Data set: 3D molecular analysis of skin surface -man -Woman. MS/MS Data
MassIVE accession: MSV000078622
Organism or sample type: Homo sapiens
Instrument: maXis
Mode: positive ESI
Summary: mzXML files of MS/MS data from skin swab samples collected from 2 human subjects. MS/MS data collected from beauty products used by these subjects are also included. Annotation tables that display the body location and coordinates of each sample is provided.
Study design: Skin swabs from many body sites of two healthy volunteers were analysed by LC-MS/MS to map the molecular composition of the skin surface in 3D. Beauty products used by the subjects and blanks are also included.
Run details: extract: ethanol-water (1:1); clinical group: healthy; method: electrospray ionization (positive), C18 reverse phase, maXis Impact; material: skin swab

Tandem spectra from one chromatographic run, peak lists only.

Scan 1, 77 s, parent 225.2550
Product m/z & INTENSITY \\
111.120 & 60 \\
114.094 & 61 \\
115.044 & 78 \\
141.973 & 22 \\
143.956 & 79 \\
143.994 & 82 \\
181.948 & 54 \\
182.980 & 54 \\
186.951 & 81 \\
200.966 & 52 \\
211.157 & 49 \\
223.062 & 58 \\
223.096 & 100 \\
223.121 & 42 \\

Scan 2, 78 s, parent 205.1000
Product m/z & INTENSITY \\
79.885 & 37 \\
98.860 & 41 \\
109.860 & 12 \\
115.057 & 31 \\
118.071 & 36 \\
143.083 & 39 \\
146.057 & 91 \\
159.094 & 28 \\
188.073 & 100 \\
188.180 & 15 \\
189.074 & 28 \\
205.097 & 46 \\

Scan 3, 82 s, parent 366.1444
Product m/z & INTENSITY \\
128.983 & 100 \\
194.974 & 44 \\
197.080 & 47 \\
198.802 & 78 \\
305.049 & 60 \\
334.715 & 11 \\

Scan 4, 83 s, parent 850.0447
Product m/z & INTENSITY \\
206.995 & 23 \\
251.081 & 22 \\
342.929 & 30 \\
451.962 & 21 \\
523.937 & 37 \\
526.838 & 25 \\
563.963 & 44 \\
587.052 & 34 \\
642.970 & 28 \\
756.854 & 28 \\
763.208 & 27 \\
765.541 & 31 \\
808.007 & 100 \\
850.054 & 25 \\

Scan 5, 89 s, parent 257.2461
Product m/z & INTENSITY \\
104.045 & 4 \\
117.096 & 31 \\
133.907 & 26 \\
157.085 & 16 \\
165.904 & 48 \\
187.166 & 62 \\
200.910 & 45 \\
207.950 & 5 \\
217.192 & 25 \\
222.257 & 5 \\
228.117 & 35 \\
257.246 & 100 \\

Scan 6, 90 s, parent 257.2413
Product m/z & INTENSITY \\
129.089 & 41 \\
133.079 & 43 \\
163.090 & 38 \\
181.993 & 41 \\
182.948 & 32 \\
196.212 & 19 \\
223.014 & 14 \\
234.931 & 42 \\
254.098 & 42 \\
255.258 & 33 \\
257.244 & 100 \\

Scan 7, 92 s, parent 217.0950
Product m/z & INTENSITY \\
95.743 & 100 \\
176.946 & 63 \\

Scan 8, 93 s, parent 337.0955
Product m/z & INTENSITY \\
140.915 & 12 \\
178.999 & 62 \\
217.083 & 62 \\
223.089 & 84 \\
225.109 & 80 \\
226.155 & 72 \\
231.067 & 100 \\
257.253 & 74 \\
277.250 & 78 \\
293.089 & 78 \\
293.993 & 72 \\
303.310 & 96 \\
318.228 & 84 \\
335.129 & 80 \\

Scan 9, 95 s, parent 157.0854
Product m/z & INTENSITY \\
97.456 & 63 \\
141.952 & 58 \\
157.086 & 100 \\

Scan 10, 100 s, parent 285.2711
Product m/z & INTENSITY \\
80.960 & 79 \\
103.074 & 79 \\
104.103 & 77 \\
117.896 & 16 \\
121.101 & 100 \\
125.100 & 84 \\
152.893 & 91 \\
182.980 & 66 \\
234.943 & 88 \\
247.164 & 55 \\
257.876 & 77 \\
283.120 & 68 \\

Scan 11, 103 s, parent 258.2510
Product m/z & INTENSITY \\
117.087 & 100 \\
124.005 & 86 \\
142.940 & 70 \\
150.964 & 20 \\
154.116 & 84 \\
168.927 & 10 \\
169.087 & 34 \\
187.169 & 72 \\
201.189 & 90 \\
217.033 & 64 \\
217.212 & 88 \\
221.158 & 92 \\
224.134 & 22 \\
258.252 & 62 \\

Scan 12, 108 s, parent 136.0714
Product m/z & INTENSITY \\
120.401 & 43 \\
134.117 & 52 \\
136.068 & 100 \\

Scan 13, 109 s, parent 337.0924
Product m/z & INTENSITY \\
88.892 & 15 \\
123.111 & 63 \\
197.192 & 12 \\
225.049 & 95 \\
226.251 & 100 \\
256.006 & 83 \\
296.794 & 15 \\
335.209 & 90 \\
335.240 & 68 \\
335.338 & 100 \\

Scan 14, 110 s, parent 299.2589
Product m/z & INTENSITY \\
98.856 & 84 \\
107.085 & 8 \\
129.094 & 28 \\
173.153 & 23 \\
216.196 & 18 \\
219.203 & 21 \\
221.217 & 23 \\
233.080 & 33 \\
239.230 & 14 \\
257.249 & 100 \\
258.255 & 18 \\
263.234 & 16 \\
275.266 & 35 \\
284.317 & 20 \\

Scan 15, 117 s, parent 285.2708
Product m/z & INTENSITY \\
98.973 & 74 \\
115.069 & 71 \\
117.096 & 88 \\
124.913 & 100 \\
127.147 & 84 \\
135.112 & 74 \\
145.119 & 71 \\
160.138 & 69 \\
229.222 & 74 \\
239.147 & 88 \\
247.248 & 72 \\
249.252 & 81 \\
262.992 & 86 \\
283.160 & 76 \\

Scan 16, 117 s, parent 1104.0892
Product m/z & INTENSITY \\
183.098 & 100 \\
184.910 & 7 \\
536.715 & 8 \\
587.047 & 12 \\
636.858 & 9 \\
653.796 & 5 \\
922.003 & 7 \\
943.942 & 11 \\
944.006 & 20 \\
1029.909 & 14 \\
1045.264 & 5 \\

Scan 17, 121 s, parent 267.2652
Product m/z & INTENSITY \\
97.099 & 21 \\
137.135 & 46 \\
151.150 & 34 \\
195.959 & 41 \\
216.160 & 41 \\
225.889 & 37 \\
229.213 & 48 \\
247.132 & 46 \\
265.062 & 30 \\
265.138 & 100 \\
267.266 & 16 \\

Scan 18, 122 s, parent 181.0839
Product m/z & INTENSITY \\
97.971 & 30 \\
112.959 & 43 \\
113.957 & 25 \\
117.864 & 21 \\
119.083 & 27 \\
139.962 & 29 \\
141.958 & 100 \\
141.995 & 28 \\
142.971 & 27 \\
151.033 & 25 \\
159.977 & 36 \\
162.070 & 18 \\

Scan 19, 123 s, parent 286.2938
Product m/z & INTENSITY \\
81.010 & 100 \\
81.911 & 88 \\
90.095 & 61 \\
127.150 & 91 \\
192.191 & 79 \\
205.201 & 65 \\
209.183 & 61 \\
239.150 & 65 \\
239.215 & 90 \\
244.991 & 70 \\
252.060 & 82 \\
260.988 & 79 \\
267.198 & 90 \\
284.304 & 63 \\

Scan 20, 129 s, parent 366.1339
Product m/z & INTENSITY \\
106.037 & 92 \\
183.095 & 87 \\
197.086 & 56 \\
238.037 & 71 \\
251.984 & 71 \\
281.174 & 33 \\
289.905 & 100 \\

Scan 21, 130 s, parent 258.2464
Product m/z & INTENSITY \\
94.977 & 69 \\
100.925 & 52 \\
117.087 & 73 \\
171.133 & 71 \\
187.908 & 69 \\
193.916 & 68 \\
206.126 & 81 \\
211.009 & 74 \\
218.979 & 82 \\
227.156 & 82 \\
239.150 & 82 \\
256.270 & 53 \\
258.249 & 100 \\

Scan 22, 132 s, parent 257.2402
Product m/z & INTENSITY \\
94.087 & 62 \\
103.076 & 52 \\
111.116 & 56 \\
125.987 & 54 \\
135.119 & 54 \\
153.130 & 100 \\
165.094 & 46 \\
179.113 & 46 \\
215.204 & 47 \\
218.934 & 34 \\
220.944 & 53 \\
229.071 & 66 \\
237.218 & 54 \\
240.115 & 56 \\

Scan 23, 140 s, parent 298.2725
Product m/z & INTENSITY \\
89.912 & 23 \\
127.154 & 34 \\
135.054 & 46 \\
183.098 & 30 \\
198.884 & 45 \\
213.224 & 25 \\
218.031 & 30 \\
239.237 & 68 \\
257.208 & 36 \\
257.247 & 100 \\
258.268 & 31 \\
264.890 & 36 \\
275.261 & 24 \\
298.273 & 26 \\

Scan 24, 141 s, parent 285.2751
Product m/z & INTENSITY \\
91.054 & 28 \\
100.973 & 26 \\
109.111 & 37 \\
139.114 & 32 \\
149.145 & 36 \\
159.149 & 36 \\
169.010 & 42 \\
185.154 & 32 \\
201.183 & 28 \\
239.988 & 26 \\
252.894 & 29 \\
257.067 & 34 \\
265.237 & 27 \\
285.278 & 100 \\

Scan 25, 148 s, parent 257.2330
Product m/z & INTENSITY \\
125.983 & 43 \\
139.036 & 100 \\
183.107 & 75 \\
184.913 & 55 \\
187.174 & 28 \\
197.041 & 70 \\
209.194 & 83 \\
211.174 & 66 \\
215.207 & 68 \\
222.118 & 72 \\
237.227 & 81 \\

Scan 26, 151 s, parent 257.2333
Product m/z & INTENSITY \\
103.078 & 100 \\
117.091 & 44 \\
124.984 & 43 \\
131.087 & 36 \\
139.022 & 38 \\
163.146 & 34 \\
164.969 & 43 \\
165.161 & 39 \\
192.055 & 43 \\
202.079 & 36 \\
207.078 & 43 \\
215.199 & 34 \\
239.147 & 42 \\
239.239 & 36 \\

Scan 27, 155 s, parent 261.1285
Product m/z & INTENSITY \\
95.055 & 21 \\
140.045 & 21 \\
169.046 & 14 \\
181.996 & 20 \\
187.106 & 29 \\
196.918 & 14 \\
207.004 & 14 \\
219.058 & 20 \\
233.010 & 17 \\
233.229 & 19 \\
244.993 & 14 \\
245.097 & 20 \\
246.132 & 13 \\
261.132 & 100 \\

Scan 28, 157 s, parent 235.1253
Product m/z & INTENSITY \\
86.964 & 6 \\
137.100 & 37 \\
145.937 & 47 \\
232.773 & 6 \\
233.082 & 100 \\

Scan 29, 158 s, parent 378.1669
Product m/z & INTENSITY \\
203.974 & 88 \\
223.095 & 42 \\
275.110 & 43 \\
301.127 & 22 \\
301.942 & 100 \\
304.052 & 63 \\
304.187 & 88 \\
339.184 & 50 \\
351.029 & 63 \\
359.092 & 52 \\
359.220 & 83 \\
360.164 & 67 \\
361.049 & 50 \\
376.122 & 50 \\

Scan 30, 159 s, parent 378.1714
Product m/z & INTENSITY \\
110.023 & 41 \\
185.124 & 25 \\
201.181 & 46 \\
221.084 & 28 \\
236.061 & 38 \\
244.987 & 41 \\
248.982 & 30 \\
316.795 & 49 \\
374.992 & 46 \\
378.176 & 100 \\

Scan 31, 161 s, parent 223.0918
Product m/z & INTENSITY \\
105.033 & 23 \\
115.946 & 18 \\
149.034 & 31 \\
162.111 & 25 \\
172.116 & 24 \\
204.076 & 24 \\
207.058 & 22 \\
207.114 & 18 \\
207.138 & 23 \\
214.050 & 24 \\
214.254 & 20 \\
221.076 & 23 \\
221.112 & 22 \\
223.096 & 100 \\

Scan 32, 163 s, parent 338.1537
Product m/z & INTENSITY \\
184.978 & 65 \\
190.956 & 69 \\
217.031 & 100 \\
222.994 & 87 \\
223.092 & 78 \\
257.058 & 64 \\
263.225 & 16 \\
276.253 & 76 \\
281.111 & 76 \\
307.686 & 80 \\
317.068 & 55 \\
321.085 & 44 \\
331.211 & 40 \\
336.086 & 53 \\

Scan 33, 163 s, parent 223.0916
Product m/z & INTENSITY \\
96.970 & 67 \\
137.060 & 48 \\
141.959 & 100 \\
147.935 & 54 \\
153.094 & 86 \\
161.962 & 37 \\
182.948 & 71 \\
183.956 & 30 \\
184.989 & 49 \\
186.160 & 54 \\
189.055 & 84 \\
203.074 & 65 \\
216.972 & 65 \\

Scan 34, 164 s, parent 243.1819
Product m/z & INTENSITY \\
102.088 & 13 \\
161.091 & 15 \\
165.087 & 13 \\
183.107 & 17 \\
192.141 & 19 \\
197.016 & 15 \\
202.040 & 22 \\
210.128 & 13 \\
213.017 & 22 \\
223.098 & 19 \\
225.118 & 13 \\
226.155 & 20 \\
241.140 & 11 \\
243.182 & 100 \\

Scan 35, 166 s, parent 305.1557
Product m/z & INTENSITY \\
137.060 & 39 \\
153.069 & 22 \\
161.106 & 22 \\
173.075 & 17 \\
180.119 & 12 \\
209.906 & 20 \\
238.188 & 22 \\
241.041 & 18 \\
247.902 & 17 \\
253.116 & 10 \\
253.148 & 18 \\
260.044 & 16 \\
303.168 & 16 \\
305.158 & 100 \\

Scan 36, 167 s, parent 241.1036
Product m/z & INTENSITY \\
118.160 & 30 \\
143.109 & 100 \\
158.074 & 59 \\
163.083 & 80 \\
165.158 & 76 \\
171.120 & 78 \\
172.150 & 100 \\
192.997 & 65 \\
197.136 & 81 \\
222.076 & 61 \\
225.148 & 93 \\
239.132 & 72 \\

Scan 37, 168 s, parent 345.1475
Product m/z & INTENSITY \\
125.060 & 36 \\
138.919 & 42 \\
149.056 & 41 \\
181.055 & 33 \\
185.080 & 100 \\
186.079 & 37 \\
204.247 & 41 \\
221.137 & 38 \\
263.105 & 34 \\
267.006 & 34 \\
297.086 & 41 \\
325.096 & 41 \\
327.203 & 42 \\
329.149 & 36 \\

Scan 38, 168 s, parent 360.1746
Product m/z & INTENSITY \\
121.908 & 60 \\
131.073 & 61 \\
157.087 & 42 \\
172.025 & 43 \\
177.110 & 57 \\
181.052 & 77 \\
231.060 & 41 \\
317.078 & 39 \\
324.038 & 43 \\
327.202 & 43 \\
338.183 & 46 \\
349.182 & 57 \\
351.205 & 51 \\
360.175 & 100 \\

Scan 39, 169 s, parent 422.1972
Product m/z & INTENSITY \\
181.047 & 31 \\
223.101 & 40 \\
233.077 & 48 \\
241.137 & 34 \\
254.124 & 42 \\
317.132 & 25 \\
334.216 & 53 \\
339.187 & 35 \\
344.937 & 33 \\
357.195 & 35 \\
358.218 & 37 \\
363.788 & 35 \\
374.179 & 27 \\
422.199 & 100 \\

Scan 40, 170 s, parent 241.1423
Product m/z & INTENSITY \\
99.044 & 26 \\
104.052 & 25 \\
118.879 & 5 \\
134.855 & 14 \\
144.097 & 18 \\
166.998 & 21 \\
195.121 & 20 \\
197.129 & 34 \\
199.058 & 18 \\
200.995 & 24 \\
221.170 & 33 \\
225.148 & 20 \\
239.120 & 22 \\
241.145 & 100 \\

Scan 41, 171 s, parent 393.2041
Product m/z & INTENSITY \\
97.105 & 56 \\
127.037 & 54 \\
154.066 & 59 \\
171.096 & 69 \\
184.018 & 74 \\
195.101 & 54 \\
266.135 & 61 \\
299.822 & 66 \\
303.077 & 66 \\
310.029 & 57 \\
320.108 & 97 \\
350.131 & 77 \\
368.663 & 76 \\
391.177 & 100 \\

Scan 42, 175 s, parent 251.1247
Product m/z & INTENSITY \\
101.063 & 16 \\
109.063 & 12 \\
117.091 & 16 \\
157.067 & 13 \\
183.106 & 14 \\
186.029 & 16 \\
186.964 & 15 \\
193.080 & 14 \\
204.087 & 12 \\
209.079 & 14 \\
227.976 & 17 \\
235.102 & 14 \\
249.070 & 14 \\
251.123 & 100 \\

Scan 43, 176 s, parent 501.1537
Product m/z & INTENSITY \\
97.124 & 12 \\
177.129 & 12 \\
209.079 & 13 \\
221.137 & 11 \\
272.097 & 12 \\
283.152 & 11 \\
315.005 & 11 \\
400.861 & 11 \\
433.199 & 11 \\
434.190 & 13 \\
457.768 & 15 \\
470.365 & 15 \\
499.190 & 11 \\
501.158 & 100 \\

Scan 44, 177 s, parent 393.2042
Product m/z & INTENSITY \\
149.025 & 17 \\
201.881 & 11 \\
207.098 & 10 \\
241.990 & 10 \\
252.135 & 11 \\
277.100 & 12 \\
281.080 & 11 \\
281.150 & 10 \\
357.175 & 11 \\
371.692 & 10 \\
372.184 & 11 \\
387.199 & 14 \\
391.149 & 11 \\
393.208 & 100 \\

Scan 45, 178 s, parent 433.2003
Product m/z & INTENSITY \\
108.065 & 11 \\
134.980 & 7 \\
177.126 & 7 \\
201.155 & 7 \\
207.055 & 9 \\
243.125 & 8 \\
279.045 & 8 \\
328.957 & 8 \\
330.957 & 8 \\
379.108 & 7 \\
415.263 & 9 \\
425.677 & 7 \\
431.177 & 8 \\
433.203 & 100 \\

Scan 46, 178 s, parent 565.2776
Product m/z & INTENSITY \\
156.101 & 18 \\
159.094 & 26 \\
210.105 & 21 \\
237.099 & 18 \\
250.139 & 28 \\
291.187 & 19 \\
293.123 & 20 \\
323.157 & 19 \\
387.149 & 23 \\
425.147 & 19 \\
452.156 & 20 \\
483.133 & 19 \\
556.312 & 21 \\
565.282 & 100 \\

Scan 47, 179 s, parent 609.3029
Product m/z & INTENSITY \\
176.102 & 19 \\
189.074 & 19 \\
212.005 & 19 \\
233.058 & 19 \\
261.056 & 17 \\
277.727 & 18 \\
353.169 & 19 \\
355.162 & 20 \\
359.247 & 17 \\
409.184 & 17 \\
594.268 & 25 \\
607.294 & 18 \\
607.750 & 24 \\
609.312 & 100 \\

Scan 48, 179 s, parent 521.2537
Product m/z & INTENSITY \\
181.052 & 13 \\
189.102 & 15 \\
247.132 & 17 \\
265.117 & 13 \\
265.156 & 14 \\
272.153 & 13 \\
296.153 & 11 \\
364.122 & 18 \\
368.048 & 13 \\
402.948 & 11 \\
409.128 & 12 \\
503.341 & 15 \\
518.316 & 13 \\
521.257 & 100 \\

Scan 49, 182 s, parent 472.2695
Product m/z & INTENSITY \\
98.908 & 35 \\
111.048 & 40 \\
134.163 & 47 \\
162.101 & 43 \\
209.073 & 39 \\
250.762 & 48 \\
254.156 & 40 \\
277.070 & 71 \\
412.072 & 35 \\
454.114 & 35 \\
455.247 & 100 \\
456.246 & 46 \\
457.262 & 59 \\
459.267 & 37 \\

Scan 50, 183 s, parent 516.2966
Product m/z & INTENSITY \\
189.085 & 44 \\
189.129 & 30 \\
261.152 & 42 \\
269.127 & 29 \\
284.155 & 32 \\
305.163 & 29 \\
323.171 & 40 \\
340.122 & 34 \\
357.148 & 35 \\
390.024 & 31 \\
499.272 & 100 \\
500.285 & 31 \\
514.255 & 62 \\
514.756 & 29 \\

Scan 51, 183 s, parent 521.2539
Product m/z & INTENSITY \\
168.087 & 10 \\
189.129 & 9 \\
283.150 & 16 \\
314.165 & 11 \\
327.202 & 9 \\
349.695 & 9 \\
369.130 & 10 \\
385.291 & 9 \\
447.159 & 9 \\
455.986 & 11 \\
489.004 & 9 \\
498.517 & 12 \\
506.731 & 10 \\
521.256 & 100 \\

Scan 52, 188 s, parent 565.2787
Product m/z & INTENSITY \\
133.086 & 9 \\
167.067 & 7 \\
175.100 & 6 \\
239.156 & 7 \\
257.134 & 8 \\
283.160 & 8 \\
297.133 & 7 \\
358.131 & 10 \\
364.658 & 8 \\
497.180 & 7 \\
501.258 & 7 \\
501.753 & 6 \\
558.316 & 6 \\
565.281 & 100 \\

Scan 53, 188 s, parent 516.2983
Product m/z & INTENSITY \\
125.055 & 31 \\
142.092 & 26 \\
151.099 & 31 \\
173.076 & 27 \\
213.116 & 27 \\
287.112 & 24 \\
321.095 & 28 \\
335.119 & 29 \\
337.115 & 25 \\
350.023 & 34 \\
499.277 & 100 \\
500.277 & 46 \\
503.311 & 46 \\
516.305 & 44 \\

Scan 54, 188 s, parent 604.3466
Product m/z & INTENSITY \\
247.116 & 36 \\
261.133 & 38 \\
279.115 & 42 \\
279.146 & 46 \\
305.146 & 42 \\
423.188 & 40 \\
473.690 & 42 \\
476.945 & 38 \\
507.395 & 46 \\
582.738 & 37 \\
587.318 & 100 \\
588.331 & 45 \\
589.252 & 42 \\
604.346 & 50 \\

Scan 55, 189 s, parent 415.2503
Product m/z & INTENSITY \\
133.086 & 40 \\
134.090 & 16 \\
147.118 & 18 \\
159.064 & 17 \\
177.112 & 81 \\
200.075 & 16 \\
221.146 & 16 \\
253.087 & 19 \\
253.119 & 19 \\
309.192 & 35 \\
327.211 & 17 \\
382.249 & 19 \\
390.186 & 23 \\
415.255 & 100 \\

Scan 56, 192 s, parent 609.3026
Product m/z & INTENSITY \\
103.039 & 6 \\
137.060 & 7 \\
143.004 & 6 \\
145.014 & 6 \\
219.129 & 6 \\
243.125 & 6 \\
362.207 & 6 \\
481.257 & 7 \\
562.309 & 6 \\
575.492 & 8 \\
589.054 & 6 \\
589.342 & 6 \\
606.222 & 9 \\
609.309 & 100 \\

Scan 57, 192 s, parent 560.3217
Product m/z & INTENSITY \\
181.059 & 28 \\
182.047 & 23 \\
195.068 & 26 \\
269.124 & 26 \\
296.160 & 25 \\
305.157 & 43 \\
309.196 & 31 \\
501.276 & 26 \\
543.294 & 100 \\
544.300 & 50 \\
546.316 & 23 \\
547.317 & 33 \\
557.237 & 49 \\
560.321 & 93 \\

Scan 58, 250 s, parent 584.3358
Product m/z & INTENSITY \\
145.966 & 47 \\
264.854 & 48 \\
554.981 & 48 \\
562.970 & 55 \\
578.580 & 55 \\
578.659 & 48 \\
579.553 & 53 \\
579.811 & 49 \\
579.897 & 49 \\
581.317 & 97 \\
581.369 & 69 \\
581.734 & 49 \\
582.361 & 84 \\
584.341 & 100 \\

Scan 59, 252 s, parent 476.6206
Product m/z & INTENSITY \\
177.118 & 69 \\
186.992 & 61 \\
199.125 & 69 \\
243.149 & 74 \\
260.798 & 57 \\
265.159 & 74 \\
265.185 & 65 \\
275.199 & 62 \\
313.051 & 73 \\
422.300 & 57 \\
430.231 & 75 \\
459.269 & 56 \\
473.933 & 56 \\
474.315 & 100 \\

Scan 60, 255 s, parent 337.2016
Product m/z & INTENSITY \\
159.119 & 22 \\
173.880 & 33 \\
207.089 & 35 \\
209.076 & 27 \\
218.072 & 28 \\
262.156 & 24 \\
282.086 & 33 \\
283.153 & 35 \\
306.075 & 29 \\
317.142 & 26 \\
318.131 & 27 \\
335.179 & 51 \\
335.216 & 62 \\
337.203 & 100 \\

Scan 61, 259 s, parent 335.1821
Product m/z & INTENSITY \\
115.059 & 19 \\
125.873 & 25 \\
134.034 & 20 \\
137.058 & 17 \\
163.106 & 18 \\
176.084 & 25 \\
179.076 & 18 \\
215.047 & 22 \\
224.098 & 19 \\
265.084 & 18 \\
277.143 & 17 \\
283.347 & 17 \\
319.155 & 19 \\
335.183 & 100 \\

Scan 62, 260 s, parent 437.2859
Product m/z & INTENSITY \\
169.098 & 25 \\
233.086 & 26 \\
261.126 & 26 \\
291.122 & 34 \\
307.090 & 29 \\
346.105 & 36 \\
399.185 & 27 \\
403.261 & 35 \\
417.272 & 30 \\
434.273 & 30 \\
435.167 & 36 \\
435.231 & 37 \\
435.280 & 51 \\
437.287 & 100 \\

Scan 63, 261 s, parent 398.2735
Product m/z & INTENSITY \\
103.078 & 33 \\
123.082 & 39 \\
133.111 & 32 \\
141.097 & 33 \\
191.088 & 36 \\
203.144 & 34 \\
215.181 & 38 \\
274.192 & 37 \\
339.120 & 33 \\
339.168 & 68 \\
345.221 & 39 \\
362.271 & 33 \\
383.199 & 35 \\
398.279 & 100 \\

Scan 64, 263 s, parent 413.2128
Product m/z & INTENSITY \\
91.080 & 18 \\
133.079 & 17 \\
207.069 & 19 \\
233.070 & 29 \\
239.138 & 18 \\
251.119 & 18 \\
277.107 & 18 \\
316.108 & 18 \\
325.106 & 17 \\
337.188 & 21 \\
359.209 & 17 \\
363.222 & 19 \\
411.211 & 18 \\
413.215 & 100 \\

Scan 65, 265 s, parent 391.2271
Product m/z & INTENSITY \\
205.139 & 19 \\
215.117 & 20 \\
227.116 & 18 \\
243.131 & 18 \\
245.136 & 21 \\
263.137 & 18 \\
281.144 & 20 \\
283.162 & 18 \\
290.108 & 24 \\
298.181 & 21 \\
356.220 & 22 \\
373.224 & 100 \\
375.224 & 34 \\
389.212 & 53 \\

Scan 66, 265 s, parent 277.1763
Product m/z & INTENSITY \\
125.100 & 61 \\
143.839 & 58 \\
147.045 & 59 \\
156.138 & 70 \\
173.151 & 59 \\
197.052 & 73 \\
222.121 & 100 \\
231.133 & 46 \\
233.156 & 81 \\
236.024 & 25 \\
257.169 & 61 \\
257.254 & 47 \\
262.150 & 56 \\
265.058 & 42 \\

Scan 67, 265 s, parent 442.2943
Product m/z & INTENSITY \\
140.094 & 48 \\
201.155 & 47 \\
217.139 & 41 \\
232.758 & 60 \\
244.122 & 41 \\
251.116 & 42 \\
271.074 & 53 \\
286.189 & 45 \\
373.217 & 42 \\
398.974 & 39 \\
423.264 & 100 \\
431.007 & 54 \\
440.240 & 39 \\
440.739 & 47 \\

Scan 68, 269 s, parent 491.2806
Product m/z & INTENSITY \\
109.059 & 15 \\
139.052 & 17 \\
165.061 & 15 \\
185.081 & 17 \\
209.082 & 16 \\
213.104 & 18 \\
261.113 & 19 \\
289.149 & 16 \\
326.148 & 41 \\
399.658 & 19 \\
453.329 & 20 \\
470.145 & 19 \\
471.262 & 19 \\
491.283 & 100 \\

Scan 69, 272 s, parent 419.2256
Product m/z & INTENSITY \\
107.050 & 41 \\
124.073 & 43 \\
143.984 & 39 \\
181.041 & 46 \\
210.062 & 41 \\
227.129 & 73 \\
231.122 & 66 \\
232.126 & 46 \\
236.085 & 43 \\
245.137 & 70 \\
322.159 & 49 \\
398.227 & 45 \\
401.219 & 100 \\
402.225 & 66 \\

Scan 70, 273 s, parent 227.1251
Product m/z & INTENSITY \\
92.109 & 27 \\
110.988 & 32 \\
113.964 & 26 \\
127.118 & 25 \\
133.937 & 24 \\
136.951 & 27 \\
143.109 & 30 \\
146.065 & 24 \\
157.079 & 35 \\
165.048 & 40 \\
204.924 & 29 \\
208.171 & 27 \\
220.025 & 33 \\
227.126 & 100 \\

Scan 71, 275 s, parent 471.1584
Product m/z & INTENSITY \\
93.074 & 58 \\
167.067 & 55 \\
181.033 & 55 \\
236.079 & 80 \\
243.097 & 58 \\
244.091 & 54 \\
261.107 & 100 \\
286.121 & 67 \\
319.123 & 55 \\
321.131 & 59 \\
405.204 & 53 \\
423.147 & 59 \\
435.280 & 94 \\
455.126 & 62 \\

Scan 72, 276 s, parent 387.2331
Product m/z & INTENSITY \\
145.061 & 100 \\
147.082 & 62 \\
153.055 & 64 \\
176.118 & 56 \\
200.092 & 60 \\
238.191 & 61 \\
246.154 & 56 \\
279.059 & 79 \\
351.264 & 60 \\
370.128 & 62 \\
370.249 & 60 \\
385.279 & 57 \\
385.361 & 85 \\
387.236 & 89 \\

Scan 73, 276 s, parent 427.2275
Product m/z & INTENSITY \\
105.037 & 28 \\
131.046 & 28 \\
165.054 & 21 \\
169.085 & 22 \\
177.108 & 26 \\
185.048 & 22 \\
221.095 & 24 \\
221.122 & 25 \\
240.096 & 26 \\
256.764 & 23 \\
264.163 & 30 \\
283.156 & 25 \\
425.213 & 26 \\
427.232 & 100 \\

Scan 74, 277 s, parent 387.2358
Product m/z & INTENSITY \\
118.039 & 22 \\
155.073 & 21 \\
155.108 & 27 \\
163.111 & 39 \\
181.084 & 24 \\
205.132 & 23 \\
227.063 & 29 \\
231.091 & 21 \\
245.143 & 25 \\
267.188 & 23 \\
347.225 & 24 \\
371.205 & 25 \\
385.287 & 38 \\
387.239 & 100 \\

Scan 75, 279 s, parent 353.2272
Product m/z & INTENSITY \\
105.086 & 19 \\
143.080 & 25 \\
153.013 & 20 \\
202.113 & 23 \\
215.090 & 24 \\
216.143 & 18 \\
223.142 & 20 \\
235.123 & 21 \\
277.216 & 20 \\
300.043 & 19 \\
331.989 & 18 \\
350.220 & 22 \\
351.215 & 34 \\
353.229 & 100 \\

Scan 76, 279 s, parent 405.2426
Product m/z & INTENSITY \\
93.068 & 28 \\
197.815 & 27 \\
227.130 & 25 \\
245.111 & 24 \\
245.141 & 51 \\
277.186 & 24 \\
369.232 & 33 \\
370.228 & 24 \\
371.270 & 29 \\
377.122 & 31 \\
386.115 & 41 \\
387.238 & 100 \\
388.245 & 84 \\
403.165 & 25 \\

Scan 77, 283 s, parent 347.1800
Product m/z & INTENSITY \\
133.054 & 41 \\
135.084 & 57 \\
175.100 & 43 \\
188.003 & 36 \\
253.239 & 48 \\
293.217 & 43 \\
307.145 & 39 \\
311.215 & 71 \\
329.286 & 57 \\
331.167 & 34 \\
331.206 & 47 \\
345.158 & 54 \\
345.195 & 44 \\
347.177 & 100 \\

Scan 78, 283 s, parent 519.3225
Product m/z & INTENSITY \\
108.913 & 40 \\
189.091 & 41 \\
272.153 & 35 \\
289.095 & 36 \\
293.893 & 36 \\
295.198 & 34 \\
340.419 & 34 \\
459.853 & 32 \\
474.245 & 36 \\
494.915 & 48 \\
500.988 & 38 \\
509.994 & 42 \\
516.958 & 100 \\
517.184 & 32 \\

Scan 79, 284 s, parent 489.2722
Product m/z & INTENSITY \\
135.080 & 44 \\
141.097 & 49 \\
216.125 & 46 \\
243.035 & 47 \\
245.143 & 87 \\
255.191 & 45 \\
297.216 & 52 \\
307.189 & 45 \\
345.658 & 41 \\
417.231 & 44 \\
426.749 & 53 \\
472.240 & 44 \\
474.249 & 45 \\
489.274 & 100 \\

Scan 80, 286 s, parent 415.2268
Product m/z & INTENSITY \\
138.017 & 17 \\
189.115 & 27 \\
199.150 & 19 \\
215.155 & 18 \\
227.130 & 34 \\
236.110 & 18 \\
239.132 & 21 \\
303.126 & 19 \\
309.172 & 17 \\
341.250 & 17 \\
378.248 & 17 \\
396.474 & 21 \\
397.247 & 17 \\
415.230 & 100 \\

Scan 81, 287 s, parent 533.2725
Product m/z & INTENSITY \\
183.050 & 35 \\
331.196 & 37 \\
341.121 & 41 \\
349.194 & 40 \\
351.156 & 38 \\
369.233 & 39 \\
380.873 & 52 \\
391.232 & 44 \\
441.190 & 36 \\
481.297 & 37 \\
492.170 & 38 \\
531.195 & 39 \\
531.259 & 100 \\
531.308 & 45 \\

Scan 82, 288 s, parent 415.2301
Product m/z & INTENSITY \\
125.095 & 9 \\
159.034 & 10 \\
164.915 & 9 \\
171.097 & 9 \\
189.899 & 8 \\
209.114 & 8 \\
227.127 & 29 \\
231.136 & 9 \\
301.199 & 8 \\
318.114 & 9 \\
327.176 & 8 \\
378.294 & 8 \\
397.223 & 9 \\
415.234 & 100 \\

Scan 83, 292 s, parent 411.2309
Product m/z & INTENSITY \\
169.126 & 28 \\
181.095 & 30 \\
227.153 & 26 \\
245.134 & 27 \\
247.076 & 23 \\
260.956 & 23 \\
280.704 & 24 \\
375.225 & 30 \\
393.262 & 25 \\
408.244 & 24 \\
409.221 & 46 \\
409.249 & 67 \\
409.716 & 30 \\
411.237 & 100 \\

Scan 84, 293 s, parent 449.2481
Product m/z & INTENSITY \\
95.086 & 29 \\
169.095 & 32 \\
179.070 & 27 \\
197.094 & 30 \\
269.095 & 30 \\
301.137 & 26 \\
308.165 & 29 \\
333.187 & 27 \\
353.199 & 27 \\
385.174 & 30 \\
396.181 & 27 \\
417.207 & 28 \\
431.131 & 27 \\
449.247 & 100 \\

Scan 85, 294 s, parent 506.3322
Product m/z & INTENSITY \\
97.103 & 55 \\
193.163 & 60 \\
236.991 & 56 \\
343.194 & 62 \\
372.107 & 55 \\
377.687 & 58 \\
391.238 & 67 \\
412.104 & 62 \\
424.167 & 66 \\
491.167 & 68 \\
503.171 & 56 \\
504.299 & 78 \\
504.344 & 64 \\
506.331 & 100 \\

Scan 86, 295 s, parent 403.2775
Product m/z & INTENSITY \\
109.065 & 20 \\
226.216 & 66 \\
227.217 & 19 \\
242.095 & 23 \\
270.244 & 100 \\
271.243 & 33 \\
272.245 & 21 \\
284.226 & 19 \\
295.007 & 19 \\
345.140 & 24 \\
357.728 & 19 \\
383.230 & 19 \\
387.239 & 18 \\
403.283 & 32 \\

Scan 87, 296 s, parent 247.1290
Product m/z & INTENSITY \\
116.990 & 12 \\
135.054 & 8 \\
172.032 & 11 \\
178.993 & 14 \\
184.804 & 11 \\
187.128 & 14 \\
189.049 & 15 \\
201.130 & 14 \\
201.881 & 11 \\
205.124 & 8 \\
232.069 & 6 \\
245.096 & 12 \\
247.128 & 100 \\

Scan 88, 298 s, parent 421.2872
Product m/z & INTENSITY \\
143.109 & 37 \\
173.068 & 36 \\
192.781 & 36 \\
193.074 & 36 \\
250.164 & 35 \\
324.862 & 49 \\
342.254 & 35 \\
343.039 & 36 \\
364.186 & 36 \\
365.152 & 46 \\
401.184 & 40 \\
401.227 & 37 \\
419.236 & 75 \\
419.278 & 100 \\

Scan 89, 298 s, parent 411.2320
Product m/z & INTENSITY \\
108.940 & 30 \\
190.099 & 27 \\
253.163 & 21 \\
293.007 & 22 \\
336.739 & 22 \\
354.914 & 25 \\
355.706 & 28 \\
363.256 & 25 \\
395.255 & 26 \\
398.187 & 22 \\
409.102 & 21 \\
409.223 & 39 \\
409.254 & 26 \\
411.234 & 100 \\

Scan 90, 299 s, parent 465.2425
Product m/z & INTENSITY \\
135.077 & 40 \\
157.105 & 46 \\
214.064 & 40 \\
215.015 & 40 \\
303.150 & 44 \\
310.152 & 45 \\
326.665 & 54 \\
399.897 & 38 \\
417.170 & 45 \\
462.267 & 51 \\
463.133 & 43 \\
463.258 & 56 \\
463.293 & 74 \\
465.242 & 100 \\

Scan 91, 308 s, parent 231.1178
Product m/z & INTENSITY \\
79.017 & 47 \\
166.165 & 29 \\
188.992 & 25 \\
201.011 & 64 \\
211.133 & 49 \\
211.188 & 66 \\
211.914 & 48 \\
213.107 & 16 \\
213.139 & 56 \\
221.104 & 62 \\
229.209 & 62 \\
231.117 & 100 \\
